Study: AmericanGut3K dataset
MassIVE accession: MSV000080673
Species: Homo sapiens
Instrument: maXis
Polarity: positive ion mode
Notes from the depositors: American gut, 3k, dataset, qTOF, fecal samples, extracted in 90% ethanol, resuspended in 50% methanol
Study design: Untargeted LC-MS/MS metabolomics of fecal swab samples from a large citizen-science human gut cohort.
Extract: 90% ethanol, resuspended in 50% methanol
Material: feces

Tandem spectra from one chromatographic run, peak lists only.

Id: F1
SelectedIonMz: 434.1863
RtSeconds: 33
peaks:
  127.0850: 6
  168.1158: 2
  169.0786: 3
  183.0759: 3
  195.0784: 5
  200.0708: 3
  201.0728: 6
  203.1526: 2
  205.0201: 3
  215.0831: 2
  230.0884: 2
  237.1715: 3
  239.1793: 3
  240.1728: 4
  246.0359: 2
  258.1266: 3
  258.2039: 2
  263.1034: 2
  265.1259: 4
  266.1020: 4
  288.0520: 3
  289.1714: 2
  292.9559: 3
  303.9605: 4
  306.1302: 7
  323.0820: 4
  323.1516: 4
  326.2102: 3
  329.8358: 3
  360.0797: 3
  364.1885: 2
  369.0643: 3
  374.1622: 4
  392.1789: 5
  416.1621: 6
  434.1886: 100

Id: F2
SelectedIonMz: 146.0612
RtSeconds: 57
peaks:
  104.0522: 6
  117.0602: 8
  118.0857: 7
  122.0182: 16
  128.0507: 20
  138.0175: 7
  146.0585: 100

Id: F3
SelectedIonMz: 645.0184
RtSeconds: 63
peaks:
  155.0805: 31
  198.0513: 28
  250.9394: 29
  270.1094: 42
  298.9150: 32
  319.8766: 34
  355.1469: 31
  372.8555: 25
  394.1545: 19
  460.8703: 32
  481.1361: 24
  493.1454: 32
  538.0005: 26
  542.9476: 41
  558.8823: 32
  568.1312: 39
  597.9660: 20
  642.8965: 27
  645.0091: 100

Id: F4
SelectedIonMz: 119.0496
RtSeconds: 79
peaks:
  118.0595: 11
  118.0869: 100
  118.1124: 7
  119.0529: 13
  119.0871: 8

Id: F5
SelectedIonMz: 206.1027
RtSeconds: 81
peaks:
  80.0468: 3
  103.0508: 3
  115.0508: 3
  117.0564: 4
  118.0621: 4
  133.0855: 3
  138.9995: 3
  141.0625: 5
  143.0743: 8
  144.0819: 22
  146.0584: 43
  147.0666: 11
  149.1403: 3
  155.0659: 4
  159.0947: 5
  187.0950: 4
  188.0709: 100
  189.0728: 14
  206.1000: 3

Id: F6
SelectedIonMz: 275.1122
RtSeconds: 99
peaks:
  107.0722: 5
  142.0033: 4
  147.0686: 4
  186.0699: 4
  196.1029: 5
  199.1071: 3
  203.0187: 3
  211.9261: 3
  231.0756: 4
  238.0386: 5
  239.1089: 6
  240.1236: 4
  251.0373: 5
  259.1173: 9
  275.1114: 100

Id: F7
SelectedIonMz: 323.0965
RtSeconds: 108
peaks:
  116.0478: 6
  124.9919: 8
  129.1000: 9
  140.0709: 10
  142.9426: 8
  143.0012: 9
  150.0929: 7
  163.0263: 43
  171.0298: 7
  181.0381: 24
  182.1363: 7
  189.0425: 22
  191.0695: 9
  199.1693: 8
  207.0494: 64
  208.2166: 7
  220.0869: 7
  222.0936: 10
  225.1214: 7
  233.0697: 21
  242.9837: 6
  243.0156: 9
  247.0312: 11
  251.0788: 36
  255.0910: 10
  262.9167: 11
  275.0811: 7
  276.0836: 11
  276.9207: 11
  277.0970: 100
  278.1009: 36
  280.1085: 11
  283.9843: 7
  295.0778: 7
  295.1078: 52
  301.0011: 15

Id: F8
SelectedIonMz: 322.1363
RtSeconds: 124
peaks:
  177.0908: 14
  178.1257: 11
  180.0199: 10
  193.0932: 13
  205.1268: 14
  213.1653: 18
  220.2746: 12
  230.1148: 15
  231.0866: 16
  236.8728: 14
  239.1620: 9
  247.0009: 20
  247.1160: 13
  258.1093: 17
  258.1428: 15
  264.0958: 15
  268.0217: 17
  274.1397: 11
  277.1234: 18
  278.1431: 12
  283.0349: 20
  284.1293: 15
  285.1024: 12
  286.8951: 16
  293.0810: 15
  303.1010: 10
  303.1387: 100
  304.1412: 24
  305.1553: 28
  311.0214: 12
  315.9731: 16
  319.1537: 14
  320.1440: 38
  320.1841: 17
  322.1342: 28

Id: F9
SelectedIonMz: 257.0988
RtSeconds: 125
peaks:
  84.0793: 7
  89.0576: 5
  114.1012: 6
  133.0855: 15
  141.0726: 6
  177.1091: 5
  201.0940: 5
  227.0637: 5
  230.1584: 5
  239.1525: 5
  240.1452: 4
  244.1080: 8
  247.0613: 6
  250.9330: 5
  257.1002: 100

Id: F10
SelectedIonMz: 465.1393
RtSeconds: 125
peaks:
  82.9449: 7
  99.0129: 6
  107.0836: 5
  141.9626: 5
  148.9896: 5
  159.1160: 4
  194.0818: 6
  208.0081: 5
  239.0362: 6
  245.1248: 6
  256.1545: 6
  259.1066: 4
  272.8236: 6
  274.0650: 5
  283.0849: 5
  283.1689: 7
  296.9201: 5
  305.1696: 9
  309.1079: 5
  327.1573: 6
  333.8352: 5
  359.1799: 5
  370.2458: 4
  370.9970: 5
  373.0271: 4
  387.9649: 4
  390.9978: 5
  401.0844: 5
  405.1888: 8
  427.6897: 5
  430.1465: 4
  449.1759: 4
  462.1712: 4
  462.2415: 6
  463.2878: 4
  465.1387: 100

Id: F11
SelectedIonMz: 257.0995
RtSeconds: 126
peaks:
  84.0439: 5
  89.0585: 5
  119.0658: 10
  119.9781: 4
  124.9890: 4
  126.0908: 4
  140.0718: 8
  185.1032: 4
  192.0538: 6
  205.9895: 5
  207.0511: 4
  210.0829: 5
  230.9992: 6
  238.0486: 6
  239.1459: 7
  252.0269: 4
  257.1003: 100

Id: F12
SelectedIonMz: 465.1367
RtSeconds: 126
peaks:
  101.0570: 7
  107.0859: 6
  125.9832: 6
  154.0871: 7
  195.0562: 7
  195.1109: 7
  210.0064: 7
  215.0984: 11
  221.0115: 11
  223.1187: 11
  225.0063: 7
  240.1745: 7
  243.0476: 11
  261.1258: 8
  263.0515: 8
  265.1064: 7
  266.1103: 7
  284.1733: 7
  285.1813: 9
  286.1210: 6
  293.2027: 9
  299.1630: 10
  305.1623: 13
  324.8683: 7
  325.1630: 6
  330.1179: 8
  351.1600: 9
  354.1202: 8
  369.0805: 6
  373.1579: 6
  395.9647: 7
  402.1857: 10
  423.1144: 8
  431.1460: 8
  462.1072: 8
  465.1410: 100

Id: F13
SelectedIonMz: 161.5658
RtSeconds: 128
peaks:
  84.9549: 17
  97.9898: 9
  100.0286: 17
  100.9896: 21
  120.0875: 13
  122.0402: 14
  126.0452: 69
  134.0755: 14
  135.0450: 16
  139.0517: 40
  143.0660: 12
  145.0116: 11
  148.0557: 100
  159.0299: 8
  160.0570: 18

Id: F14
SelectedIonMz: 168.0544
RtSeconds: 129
peaks:
  84.9619: 2
  89.0556: 2
  100.0278: 2
  100.9886: 2
  117.0399: 3
  121.0665: 2
  126.0448: 22
  133.0354: 3
  136.0837: 3
  137.0077: 2
  139.0524: 3
  146.0285: 3
  148.0570: 18
  149.9658: 3
  156.8291: 1
  159.0513: 2
  168.0543: 100

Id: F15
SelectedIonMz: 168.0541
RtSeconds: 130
peaks:
  84.9619: 7
  102.9710: 4
  107.0857: 3
  112.1142: 3
  113.0352: 4
  119.0604: 2
  122.0420: 3
  125.9566: 5
  125.9860: 6
  126.0410: 6
  126.9726: 2
  127.9845: 3
  130.0453: 5
  135.0506: 5
  139.0266: 3
  139.0515: 11
  143.9960: 7
  148.0548: 11
  151.0943: 3
  155.0482: 6
  163.0302: 4
  168.0559: 100

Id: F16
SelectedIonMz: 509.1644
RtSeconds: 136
peaks:
  125.0320: 5
  131.0694: 5
  151.0356: 6
  164.1065: 8
  165.0932: 5
  172.0546: 7
  203.1406: 6
  208.0596: 6
  212.1031: 5
  233.0922: 7
  237.0678: 9
  241.1228: 5
  249.1182: 8
  253.0985: 6
  265.1517: 5
  281.0854: 5
  285.0059: 6
  301.1037: 8
  318.1559: 5
  346.1815: 5
  349.1721: 5
  350.2005: 8
  359.0766: 8
  382.1840: 9
  402.1286: 5
  411.1652: 6
  436.9571: 5
  440.1136: 6
  454.0695: 5
  454.2438: 5
  470.2648: 5
  497.1364: 8
  506.2798: 5
  507.1143: 7
  507.1930: 7
  509.1663: 100

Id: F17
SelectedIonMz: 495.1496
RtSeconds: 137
peaks:
  127.0363: 3
  153.0301: 2
  153.0925: 2
  159.1156: 3
  216.0167: 2
  216.0337: 2
  222.0800: 4
  235.0900: 3
  239.0903: 2
  255.1438: 4
  257.0299: 3
  267.1182: 2
  273.0566: 4
  287.1435: 3
  296.1495: 2
  309.1515: 2
  315.1960: 3
  340.1137: 2
  341.1581: 2
  360.0888: 2
  375.2054: 13
  383.1328: 2
  393.1956: 2
  396.6978: 3
  397.2308: 3
  401.2536: 2
  405.1408: 2
  419.0898: 3
  421.1007: 3
  433.0831: 3
  459.1994: 2
  477.2019: 2
  489.5385: 4
  493.1652: 3
  493.2043: 3
  495.1470: 100

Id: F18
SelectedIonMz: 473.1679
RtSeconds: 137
peaks:
  110.0719: 4
  144.0961: 6
  154.0757: 6
  158.1184: 7
  169.1188: 5
  174.0793: 4
  175.0867: 4
  177.1051: 5
  181.0277: 4
  181.0912: 4
  193.0799: 7
  199.1098: 4
  206.0711: 6
  214.0870: 11
  214.1098: 8
  214.1551: 4
  257.1043: 6
  285.9952: 4
  286.9977: 4
  287.1043: 4
  289.1765: 5
  291.0040: 6
  300.0908: 4
  309.1987: 6
  333.8678: 4
  347.1838: 4
  393.2077: 100
  394.2110: 26
  395.2371: 5
  429.2248: 5
  436.2199: 7
  441.2589: 5
  456.1899: 6
  470.1506: 5
  471.0933: 4
  473.1648: 5

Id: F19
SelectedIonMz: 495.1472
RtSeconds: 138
peaks:
  103.0383: 5
  117.0676: 6
  135.0640: 5
  142.9324: 3
  145.0668: 4
  161.0559: 4
  163.1134: 6
  182.0840: 5
  195.0619: 4
  218.1220: 5
  225.1300: 4
  239.1374: 5
  280.0268: 4
  288.1545: 4
  298.1199: 4
  313.0875: 5
  328.1967: 5
  354.0872: 8
  354.1787: 4
  359.0893: 5
  372.0888: 5
  375.1906: 7
  376.2009: 3
  377.1404: 4
  403.0555: 5
  405.0693: 6
  426.1454: 4
  430.0665: 6
  435.1784: 5
  438.7729: 4
  454.1211: 4
  479.2390: 4
  480.1429: 5
  493.1734: 4
  493.2311: 6
  495.1479: 100

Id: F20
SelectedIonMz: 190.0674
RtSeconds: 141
peaks:
  118.9984: 3
  126.0390: 4
  129.0924: 3
  133.0269: 4
  134.9660: 2
  137.0152: 3
  139.0535: 7
  145.0519: 4
  146.0489: 4
  148.0589: 4
  155.0210: 3
  157.0524: 5
  160.9194: 3
  161.0663: 25
  163.0244: 3
  168.0553: 4
  174.1247: 3
  177.0451: 3
  187.0294: 3
  190.0675: 100

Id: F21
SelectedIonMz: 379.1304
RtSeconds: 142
peaks:
  141.0543: 3
  141.9955: 3
  146.0201: 3
  163.0240: 2
  164.0694: 3
  167.1033: 3
  168.0468: 3
  177.0462: 9
  189.0449: 6
  205.0145: 3
  207.0549: 7
  214.1268: 4
  217.0708: 3
  217.1057: 2
  221.0696: 8
  223.0244: 2
  225.0619: 3
  243.0706: 3
  247.0884: 3
  251.0767: 9
  275.0773: 3
  275.9958: 2
  277.0879: 10
  305.0672: 3
  319.0971: 3
  319.1367: 13
  320.1307: 3
  321.1222: 7
  332.1474: 3
  353.1660: 3
  355.1323: 3
  360.9426: 4
  363.1160: 3
  366.0978: 3
  377.1413: 100
  379.1307: 90

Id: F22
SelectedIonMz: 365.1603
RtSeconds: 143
peaks:
  305.1566: 14
  363.1621: 100
  365.1634: 3

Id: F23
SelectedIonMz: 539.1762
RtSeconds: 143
peaks:
  124.0608: 5
  148.0505: 8
  151.1123: 5
  169.0466: 7
  170.0631: 5
  171.0344: 4
  177.0459: 5
  208.0762: 5
  219.1059: 5
  229.1423: 6
  231.0341: 5
  232.9956: 5
  254.0330: 5
  261.0738: 5
  305.1538: 5
  306.9064: 5
  325.1462: 6
  346.1066: 5
  347.1730: 7
  389.1584: 6
  403.2000: 7
  407.1375: 5
  412.1465: 5
  419.2279: 11
  425.2032: 5
  430.1659: 5
  437.1807: 5
  438.1545: 6
  447.1813: 7
  451.4891: 5
  515.1882: 6
  523.2621: 5
  525.1892: 5
  536.2411: 6
  537.1547: 7
  539.1763: 100

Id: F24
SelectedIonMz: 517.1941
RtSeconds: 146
peaks:
  83.0887: 10
  117.0681: 7
  158.0906: 9
  163.1181: 7
  175.0385: 7
  215.1412: 9
  226.0612: 11
  227.1758: 7
  229.1524: 9
  231.1118: 12
  242.1535: 8
  250.1106: 8
  276.0998: 11
  287.0967: 9
  326.1045: 10
  329.1068: 11
  329.9559: 13
  330.1056: 7
  356.1701: 8
  370.1384: 8
  371.2285: 8
  378.6651: 8
  379.2188: 7
  397.1243: 8
  424.7084: 9
  427.2385: 11
  432.2843: 9
  437.2356: 100
  438.2409: 35
  445.0248: 7
  473.1248: 10
  484.2921: 8
  496.1957: 9
  501.2798: 8
  515.0662: 9
  515.2034: 12

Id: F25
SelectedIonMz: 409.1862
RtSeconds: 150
peaks:
  349.1828: 14
  350.1860: 3
  407.1885: 100
  409.1883: 10

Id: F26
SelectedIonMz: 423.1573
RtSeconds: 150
peaks:
  125.9866: 4
  135.1149: 3
  177.0423: 7
  178.0967: 4
  195.0529: 4
  207.0525: 5
  225.0622: 6
  234.0656: 5
  248.0307: 5
  248.9713: 4
  251.0780: 15
  265.1068: 5
  271.1659: 4
  275.1409: 3
  289.0960: 6
  291.0781: 3
  291.1143: 6
  292.1380: 4
  303.0046: 5
  305.1568: 3
  309.1811: 3
  310.9940: 3
  314.2073: 3
  320.1515: 3
  321.1200: 5
  321.1601: 3
  363.1660: 13
  364.0317: 4
  365.1436: 5
  365.9781: 3
  377.1535: 3
  385.0636: 3
  397.0402: 4
  407.1083: 3
  421.1708: 57
  423.1553: 100

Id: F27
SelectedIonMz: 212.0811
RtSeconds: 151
peaks:
  107.0837: 7
  113.0350: 6
  120.0629: 6
  126.0452: 13
  134.9399: 7
  135.0525: 7
  137.9518: 3
  139.0481: 7
  140.0862: 4
  145.0184: 12
  146.0422: 11
  148.0562: 7
  151.0261: 4
  151.1097: 7
  152.0748: 9
  161.0161: 5
  161.0358: 6
  161.0659: 41
  162.0111: 5
  163.0310: 4
  173.0198: 6
  174.0731: 7
  175.1087: 4
  183.0770: 28
  190.0694: 5
  193.1108: 5
  195.1250: 20
  195.1508: 5
  207.0528: 5
  212.0791: 100

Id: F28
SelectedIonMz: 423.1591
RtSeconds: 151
peaks:
  154.9402: 2
  163.0268: 3
  187.0979: 2
  192.1050: 3
  205.0919: 2
  235.1422: 2
  250.1060: 3
  271.1367: 3
  277.0954: 4
  279.1439: 2
  291.1145: 2
  301.1339: 2
  318.7303: 3
  319.1989: 3
  321.1157: 3
  321.1431: 3
  363.1643: 20
  364.1646: 6
  365.1462: 6
  368.1436: 2
  421.1671: 100
  423.1575: 43

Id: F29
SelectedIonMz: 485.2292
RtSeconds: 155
peaks:
  134.1059: 6
  144.0995: 7
  154.0875: 8
  164.1065: 13
  180.0980: 18
  181.1100: 12
  182.0885: 8
  185.1039: 11
  197.0454: 8
  206.1211: 8
  220.0935: 13
  229.2046: 8
  238.1234: 15
  253.1501: 9
  285.1150: 7
  293.0417: 8
  293.1189: 7
  296.0804: 9
  296.1652: 6
  299.1421: 7
  307.1965: 10
  308.2041: 8
  317.1847: 10
  322.9854: 8
  342.0908: 7
  384.2415: 7
  395.9656: 6
  408.2079: 6
  409.2738: 7
  423.2318: 100
  424.2348: 12
  425.2460: 8
  437.2828: 6
  453.2309: 10
  462.0846: 8
  483.2512: 11

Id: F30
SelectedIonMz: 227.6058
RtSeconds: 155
peaks:
  79.0143: 3
  126.0423: 8
  139.0532: 7
  142.9996: 3
  145.0175: 15
  151.0338: 3
  152.0575: 4
  161.0648: 30
  163.0289: 36
  169.1462: 3
  174.0760: 3
  180.1006: 4
  181.0401: 12
  183.0772: 56
  185.0746: 3
  189.0434: 15
  203.0576: 3
  205.0908: 100
  207.0536: 36
  208.0611: 3
  209.0616: 4
  209.1592: 3
  218.0607: 3
  225.0633: 11
